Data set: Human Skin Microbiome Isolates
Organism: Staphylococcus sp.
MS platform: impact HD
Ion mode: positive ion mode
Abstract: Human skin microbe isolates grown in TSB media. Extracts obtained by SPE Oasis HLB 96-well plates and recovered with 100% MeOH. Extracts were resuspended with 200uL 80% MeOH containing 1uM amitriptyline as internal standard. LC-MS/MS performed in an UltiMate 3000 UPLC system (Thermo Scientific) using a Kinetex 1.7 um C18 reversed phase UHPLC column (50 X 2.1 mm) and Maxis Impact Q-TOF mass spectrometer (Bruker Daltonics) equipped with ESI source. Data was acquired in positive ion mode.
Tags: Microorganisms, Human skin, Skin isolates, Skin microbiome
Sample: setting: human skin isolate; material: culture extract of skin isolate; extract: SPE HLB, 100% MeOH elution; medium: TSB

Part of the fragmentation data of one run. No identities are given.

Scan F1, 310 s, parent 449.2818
Dominant, over 30%: m/z 449.282
Intermediate, 5 to 30%: m/z 130.972,171.039
Minor, up to 5%: m/z 70.026,111.011,148.986,187.007,197.100,205.017

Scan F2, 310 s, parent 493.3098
Dominant, over 30%: m/z 493.309
Intermediate, 5 to 30%: m/z 229.135
Minor, up to 5%: m/z 130.971,230.138,243.105,244.147,321.078,490.380

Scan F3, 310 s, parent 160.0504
Dominant, over 30%: m/z 115.024,130.036,143.045,160.050
Intermediate, 5 to 30%: m/z 92.984,103.021,117.027,120.023,121.031,130.973,131.043,132.051,133.056,144.051,158.035
Minor, up to 5%: m/z 105.039,118.033,142.036

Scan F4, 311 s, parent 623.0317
Dominant, over 30%: m/z 477.985,540.004,558.014,623.032
Intermediate, 5 to 30%: m/z 289.930,331.943,351.950,393.963,413.970,415.966,455.983,457.978,475.989,541.005
Minor, up to 5%: m/z 290.915,291.925,353.947,373.956

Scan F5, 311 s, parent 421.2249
Dominant, over 30%: m/z 130.973,146.954,148.985,221.037,321.132,419.176,421.226
Intermediate, 5 to 30%: m/z 86.940,98.942,112.960,166.996,170.991,184.965,211.126,322.132,393.963,413.976,419.273

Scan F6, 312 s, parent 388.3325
Dominant, over 30%: m/z 132.073,283.249
Intermediate, 5 to 30%: m/z 114.058,150.084,284.253,388.334

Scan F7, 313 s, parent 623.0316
Dominant, over 30%: m/z 477.985,540.003,558.015,623.031
Intermediate, 5 to 30%: m/z 289.928,331.943,351.951,353.946,393.963,413.970,415.966,455.982,457.978,475.989,541.006
Minor, up to 5%: m/z 269.922,290.915,333.939

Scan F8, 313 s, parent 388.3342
Dominant, over 30%: m/z 132.073,283.249
Intermediate, 5 to 30%: m/z 70.027,114.060,130.974,150.086,284.251,388.336
Minor, up to 5%: m/z 88.039,133.075,148.986

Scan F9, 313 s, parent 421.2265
Dominant, over 30%: m/z 130.972,146.955,148.986,419.176,421.225
Intermediate, 5 to 30%: m/z 84.045,100.957,112.961,158.036,167.000,211.125,223.033,321.130,331.941,393.964,413.970

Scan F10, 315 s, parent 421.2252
Dominant, over 30%: m/z 98.942,130.973,146.954,148.985,221.034,421.224
Intermediate, 5 to 30%: m/z 112.960,166.999,204.027,309.945,321.131,331.937,362.262,393.959,419.184

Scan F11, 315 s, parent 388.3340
Dominant, over 30%: m/z 132.074,283.248,284.251
Intermediate, 5 to 30%: m/z 70.025,88.041,114.062,130.973,148.985,150.086,223.028,285.258,388.335
Minor, up to 5%: m/z 145.075

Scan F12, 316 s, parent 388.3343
Dominant, over 30%: m/z 132.073,283.251
Intermediate, 5 to 30%: m/z 70.026,88.040,114.059,130.974,133.077,150.087,223.046,225.026,226.019,284.254,285.255,388.335

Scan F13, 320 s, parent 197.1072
Dominant, over 30%: m/z 70.027,98.026,124.082,154.048,197.108
Intermediate, 5 to 30%: m/z 72.042,100.042,111.996,137.043,141.112,153.041,155.052,169.109,180.079

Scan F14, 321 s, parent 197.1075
Dominant, over 30%: m/z 70.026,98.027,124.081,154.048,169.108,197.107
Intermediate, 5 to 30%: m/z 72.043,100.041,125.042,125.085,137.042,141.112,152.083,153.042,153.075,155.050,180.078,181.054

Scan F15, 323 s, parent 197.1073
Dominant, over 30%: m/z 70.026,98.027,124.083,154.047,197.107
Intermediate, 5 to 30%: m/z 72.043,100.042,137.045,141.111,153.039,155.049,169.110
Minor, up to 5%: m/z 153.117,170.115

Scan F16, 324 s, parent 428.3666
Dominant, over 30%: m/z 309.265,310.271
Intermediate, 5 to 30%: m/z 81.037,84.046,127.056,215.122,216.126,223.034,428.364
Minor, up to 5%: m/z 95.051,109.071,185.104,185.142,217.119

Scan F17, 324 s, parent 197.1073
Dominant, over 30%: m/z 70.026,98.026,124.082,154.047
Intermediate, 5 to 30%: m/z 72.042,100.043,126.051,137.043,141.111,153.039,155.048,169.110,180.078,197.108
Minor, up to 5%: m/z 125.084

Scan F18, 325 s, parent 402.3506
Dominant, over 30%: m/z 283.250
Intermediate, 5 to 30%: m/z 132.073,284.253,297.265,402.349

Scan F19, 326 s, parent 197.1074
Dominant, over 30%: m/z 70.027,98.026,124.082,154.047,169.110,197.106
Intermediate, 5 to 30%: m/z 72.043,100.044,111.996,125.040,125.084,136.083,137.043,141.112,152.081,153.038,155.048,180.078

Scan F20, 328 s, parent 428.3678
Dominant, over 30%: m/z 309.267
Intermediate, 5 to 30%: m/z 310.270,428.367

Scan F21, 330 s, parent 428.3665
Dominant, over 30%: m/z 309.266,310.271
Intermediate, 5 to 30%: m/z 95.050,121.070,130.971,215.120,311.278,428.362
Minor, up to 5%: m/z 261.117

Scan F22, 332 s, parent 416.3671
Dominant, over 30%: m/z 283.250,297.267,298.268
Intermediate, 5 to 30%: m/z 284.254,416.365

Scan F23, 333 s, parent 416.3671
Dominant, over 30%: m/z 283.248,297.266,298.269
Intermediate, 5 to 30%: m/z 284.252,416.367

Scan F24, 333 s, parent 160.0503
Dominant, over 30%: m/z 130.036,143.046,160.050
Intermediate, 5 to 30%: m/z 103.020,115.023,117.027,131.042,132.052,142.037,158.034
Minor, up to 5%: m/z 92.984

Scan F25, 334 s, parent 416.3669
Dominant, over 30%: m/z 283.249,297.266
Intermediate, 5 to 30%: m/z 95.051,119.057,284.254,298.269
Minor, up to 5%: m/z 299.271,416.366

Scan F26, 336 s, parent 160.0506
Dominant, over 30%: m/z 130.037,143.045
Intermediate, 5 to 30%: m/z 115.022,117.029,131.043,132.051,160.050
Minor, up to 5%: m/z 116.029

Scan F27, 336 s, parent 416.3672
Dominant, over 30%: m/z 283.249,284.251
Intermediate, 5 to 30%: m/z 119.054,297.267,298.266,311.281,416.362
Minor, up to 5%: m/z 95.050,132.073

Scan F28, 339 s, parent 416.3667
Dominant, over 30%: m/z 132.073,311.282
Intermediate, 5 to 30%: m/z 88.040,114.060,133.075,150.086,283.250,312.286,416.366

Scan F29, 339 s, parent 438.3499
Dominant, over 30%: m/z 132.073,438.348
Intermediate, 5 to 30%: m/z 133.075,183.126,340.308
Minor, up to 5%: m/z 70.025,88.041,114.061,148.985,283.250,379.278

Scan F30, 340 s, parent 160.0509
Dominant, over 30%: m/z 130.036
Intermediate, 5 to 30%: m/z 105.037,115.023,116.024,117.026,118.032,131.040,132.051,133.056,142.038,143.045,160.051
Minor, up to 5%: m/z 83.981

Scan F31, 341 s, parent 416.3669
Dominant, over 30%: m/z 132.074,311.282
Intermediate, 5 to 30%: m/z 114.061,150.088,312.287,416.365
Minor, up to 5%: m/z 251.030,297.262

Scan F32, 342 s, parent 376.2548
Dominant, over 30%: m/z 119.055,145.074,159.092
Intermediate, 5 to 30%: m/z 86.025,117.039,120.058,131.058,146.078,160.094,171.091,185.109,376.255
Minor, up to 5%: m/z 230.135,250.151

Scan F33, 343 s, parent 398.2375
Dominant, over 30%: m/z 398.239
Minor, up to 5%: m/z 84.044,283.251

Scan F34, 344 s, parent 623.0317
Dominant, over 30%: m/z 477.985,540.004,558.014,623.031
Intermediate, 5 to 30%: m/z 289.928,290.913,331.942,351.949,353.945,393.963,413.970,415.966,455.983,457.978,475.989,541.007
Minor, up to 5%: m/z 373.958,395.960

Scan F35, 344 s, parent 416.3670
Dominant, over 30%: m/z 132.073,311.282
Intermediate, 5 to 30%: m/z 114.060,133.076,150.086,312.286,416.365

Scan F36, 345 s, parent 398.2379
Dominant, over 30%: m/z 398.237
Intermediate, 5 to 30%: m/z 123.048,283.252

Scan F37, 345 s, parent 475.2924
Dominant, over 30%: m/z 251.029,307.098,363.163
Intermediate, 5 to 30%: m/z 229.135,252.032,308.100,311.283,364.162
Minor, up to 5%: m/z 215.125

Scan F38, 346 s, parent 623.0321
Dominant, over 30%: m/z 477.985,540.004,558.015,623.032
Intermediate, 5 to 30%: m/z 289.930,331.942,351.949,353.944,393.963,413.971,415.966,455.982,457.976,475.989,541.007
Minor, up to 5%: m/z 269.922,333.940,373.956

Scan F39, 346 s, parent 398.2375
Dominant, over 30%: m/z 398.235
Intermediate, 5 to 30%: m/z 87.012,283.249,297.269,340.347

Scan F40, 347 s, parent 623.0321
Dominant, over 30%: m/z 477.984,540.004,558.014,623.031
Intermediate, 5 to 30%: m/z 289.929,331.943,351.949,393.963,413.970,415.965,455.981,457.978,475.989,541.006
Minor, up to 5%: m/z 125.962,269.921

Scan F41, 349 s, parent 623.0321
Dominant, over 30%: m/z 477.985,540.004,558.015,623.032
Intermediate, 5 to 30%: m/z 289.931,331.943,351.950,393.963,413.969,415.966,455.982,457.978,475.989,541.008
Minor, up to 5%: m/z 287.934,353.947,395.960,478.982

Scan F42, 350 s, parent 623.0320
Dominant, over 30%: m/z 477.985,540.004,558.013,623.032
Intermediate, 5 to 30%: m/z 289.930,331.943,351.950,393.962,413.970,415.967,455.983,457.978,475.989,541.007
Minor, up to 5%: m/z 269.922,290.914,353.947,373.956

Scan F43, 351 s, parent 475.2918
Dominant, over 30%: m/z 251.030,307.096,363.164
Intermediate, 5 to 30%: m/z 147.092,217.113,229.138,252.034,308.100,309.098,364.165
Minor, up to 5%: m/z 419.225

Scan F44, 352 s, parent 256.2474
Dominant, over 30%: m/z 256.248
Intermediate, 5 to 30%: m/z 88.040,102.058,116.077
Minor, up to 5%: m/z 130.095,130.971,144.073,195.091,229.040

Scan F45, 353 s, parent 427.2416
Dominant, over 30%: m/z 311.283
Intermediate, 5 to 30%: m/z 312.284,427.237
Minor, up to 5%: m/z 167.081,188.993,315.106

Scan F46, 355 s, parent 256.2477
Dominant, over 30%: m/z 256.248
Intermediate, 5 to 30%: m/z 88.040,102.057,116.074,195.091
Minor, up to 5%: m/z 67.013,74.021,100.043,155.033,229.038

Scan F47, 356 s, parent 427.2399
Dominant, over 30%: m/z 311.284
Intermediate, 5 to 30%: m/z 188.995,215.118,312.284,315.106,427.242
Minor, up to 5%: m/z 197.107

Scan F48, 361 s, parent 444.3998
Dominant, over 30%: m/z 311.282
Intermediate, 5 to 30%: m/z 312.287,325.299,444.399

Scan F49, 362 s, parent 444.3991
Dominant, over 30%: m/z 311.282,312.286
Intermediate, 5 to 30%: m/z 325.298,326.302,444.398

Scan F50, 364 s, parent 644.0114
Dominant, over 30%: m/z 283.249
Intermediate, 5 to 30%: m/z 255.216,256.222,284.252,311.285,640.590,641.405,641.593
Minor, up to 5%: m/z 640.403

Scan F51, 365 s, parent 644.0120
Dominant, over 30%: m/z 255.216,283.248,311.283
Intermediate, 5 to 30%: m/z 230.106,256.215,284.253,640.587,641.338,641.406,641.596,644.006
Minor, up to 5%: m/z 187.059,229.136,313.258,641.303

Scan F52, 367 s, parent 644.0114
Dominant, over 30%: m/z 283.248
Intermediate, 5 to 30%: m/z 255.218,256.218,284.253,311.282,640.588,641.407,641.589,644.011
Minor, up to 5%: m/z 285.254,642.345,642.413

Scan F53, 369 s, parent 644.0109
Dominant, over 30%: m/z 283.249,311.282,641.408
Intermediate, 5 to 30%: m/z 198.952,255.215,284.254,285.257,312.284,640.586,641.590,642.412,644.010
Minor, up to 5%: m/z 199.089,642.350

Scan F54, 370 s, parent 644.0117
Dominant, over 30%: m/z 255.216,283.250
Intermediate, 5 to 30%: m/z 198.955,256.220,284.252,311.283,312.284,640.589,641.406,641.591,642.412
Minor, up to 5%: m/z 70.027,183.130,437.185,644.013

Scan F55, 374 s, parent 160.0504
Dominant, over 30%: m/z 130.037,143.046,160.049
Intermediate, 5 to 30%: m/z 104.019,115.022,116.019,117.026,118.036,131.040,132.052,158.034
Minor, up to 5%: m/z 105.038

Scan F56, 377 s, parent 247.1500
Dominant, over 30%: m/z 124.057
Intermediate, 5 to 30%: m/z 98.028,120.050,125.058,148.060,154.047,165.088,189.089,217.113
Minor, up to 5%: m/z 107.029,149.057

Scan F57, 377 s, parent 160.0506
Dominant, over 30%: m/z 115.024,130.037,143.046,160.049
Intermediate, 5 to 30%: m/z 91.019,117.026,120.024,131.039,132.049,133.024

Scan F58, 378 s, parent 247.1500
Dominant, over 30%: m/z 124.057
Intermediate, 5 to 30%: m/z 107.028,120.052,125.062,148.060,154.048
Minor, up to 5%: m/z 70.027,126.045,165.092

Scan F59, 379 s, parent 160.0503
Dominant, over 30%: m/z 130.036,143.045,160.050
Intermediate, 5 to 30%: m/z 115.024,117.027,131.039,132.052,142.036
Minor, up to 5%: m/z 120.027

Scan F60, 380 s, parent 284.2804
Dominant, over 30%: m/z 284.281
Intermediate, 5 to 30%: m/z 88.040
Minor, up to 5%: m/z 158.132

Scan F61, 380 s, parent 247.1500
Dominant, over 30%: m/z 124.057,148.060
Intermediate, 5 to 30%: m/z 70.025,98.026,107.028,120.050,153.042,154.048,165.085,172.090

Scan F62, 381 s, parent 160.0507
Dominant, over 30%: m/z 130.037,143.046,160.050
Intermediate, 5 to 30%: m/z 115.024,116.025,117.027,118.033,131.041,132.052

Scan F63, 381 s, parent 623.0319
Dominant, over 30%: m/z 477.985,540.004,558.014,623.032
Intermediate, 5 to 30%: m/z 289.930,331.942,351.950,393.964,413.970,415.966,455.983,457.979,475.988,541.005
Minor, up to 5%: m/z 287.933,395.959

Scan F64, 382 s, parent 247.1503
Dominant, over 30%: m/z 124.057
Intermediate, 5 to 30%: m/z 70.027,83.025,98.027,103.023,107.028,120.051,125.059,148.060,149.063,154.048,165.088,189.093
Minor, up to 5%: m/z 172.092

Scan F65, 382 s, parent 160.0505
Dominant, over 30%: m/z 130.036,143.046,160.050
Intermediate, 5 to 30%: m/z 115.023,117.026,118.034,120.025,131.041,132.053,142.038

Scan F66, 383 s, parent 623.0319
Dominant, over 30%: m/z 477.985,540.004,558.015,623.032
Intermediate, 5 to 30%: m/z 269.921,289.931,331.943,351.951,373.956,393.963,395.959,413.970,415.966,455.983,457.978,475.989,541.007
Minor, up to 5%: m/z 353.947

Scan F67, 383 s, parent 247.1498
Dominant, over 30%: m/z 120.051,124.058
Intermediate, 5 to 30%: m/z 107.027,125.059,148.060,154.049,155.051,165.090
Minor, up to 5%: m/z 70.026,98.026

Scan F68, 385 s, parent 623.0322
Dominant, over 30%: m/z 477.985,540.004,558.015,623.032
Intermediate, 5 to 30%: m/z 289.930,331.943,351.950,353.947,393.963,395.956,413.971,415.966,455.984,457.977,475.990,541.005
Minor, up to 5%: m/z 291.926,373.957

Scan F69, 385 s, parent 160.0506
Dominant, over 30%: m/z 130.036,132.051,143.045,160.050
Intermediate, 5 to 30%: m/z 115.023,117.027,118.025,128.018,131.042,142.036

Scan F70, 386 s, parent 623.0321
Dominant, over 30%: m/z 477.985,540.004,558.015,623.032
Intermediate, 5 to 30%: m/z 289.930,331.943,351.949,353.947,393.963,413.970,415.965,455.982,457.977,475.989,541.006
Minor, up to 5%: m/z 125.962,287.934,395.959

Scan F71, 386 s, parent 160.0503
Dominant, over 30%: m/z 130.036
Intermediate, 5 to 30%: m/z 115.022,117.025,118.034,131.039,132.051,142.035,143.046,144.052,160.052

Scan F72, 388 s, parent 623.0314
Dominant, over 30%: m/z 477.984,540.004,558.014,623.031
Intermediate, 5 to 30%: m/z 269.923,289.930,331.942,351.950,393.963,395.960,413.971,415.966,455.984,457.978,475.989,541.005
Minor, up to 5%: m/z 125.963,290.914

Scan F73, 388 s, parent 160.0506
Dominant, over 30%: m/z 130.036,160.050
Intermediate, 5 to 30%: m/z 115.023,117.027,120.029,129.027,132.052,143.045
Minor, up to 5%: m/z 131.041,158.034

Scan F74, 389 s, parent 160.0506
Dominant, over 30%: m/z 115.023,130.036,132.052,143.046,160.050
Intermediate, 5 to 30%: m/z 117.026,131.044,142.036,158.034
Minor, up to 5%: m/z 110.000
